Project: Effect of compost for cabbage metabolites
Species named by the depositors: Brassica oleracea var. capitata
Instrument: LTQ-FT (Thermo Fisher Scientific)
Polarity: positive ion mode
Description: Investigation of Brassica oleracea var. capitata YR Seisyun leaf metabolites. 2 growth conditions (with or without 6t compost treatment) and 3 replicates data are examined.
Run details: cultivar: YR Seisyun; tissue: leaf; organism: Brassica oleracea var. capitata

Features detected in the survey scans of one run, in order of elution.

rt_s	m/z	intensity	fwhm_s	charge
459	325.113	8.9e3	9	-
459	189.017	8.4e3	49	-
461	210.060	4.4e4	18	-
461	381.035	1.7e4	20	-
461	818.411	1.1e4	10	-
465	360.141	8.7e3	49	-
465	610.295	8.6e3	43	-
467	249.206	3.0e4	38	-
467	540.946	2.4e4	39	-
467	210.058	2.1e4	40	-
467	1495.751	1.3e4	17	-
467	379.044	9.2e3	9	-
468	437.972	4.3e4	11	-
468	308.000	1.1e4	6	-
470	438.980	2.8e4	11	-
470	423.017	1.8e4	30	-
470	188.019	1.1e4	59	-
470	294.264	1.0e4	29	-
470	198.185	9.8e3	31	-
471	236.183	3.1e4	8	-
471	811.400	1.4e4	20	-
471	427.017	1.4e4	14	-
471	1104.703	8.5e3	8	-
473	230.990	4.4e4	20	-
473	402.087	3.5e4	9	-
473	376.042	2.6e4	304	-
473	409.019	2.2e4	14	-
473	552.176	1.9e4	22	-
473	618.035	1.8e4	11	-
473	211.064	9.6e3	15	-
475	249.207	1.9e4	12	-
475	223.534	1.1e4	25	-
475	438.968	8.8e3	17	-
476	379.967	8.6e3	58	-
479	236.184	3.0e4	17	-
480	438.980	2.9e4	20	-
482	309.997	9.8e3	15	-
485	402.087	4.4e4	22	-
485	541.281	1.1e4	22	-
485	310.113	9.8e3	13	-
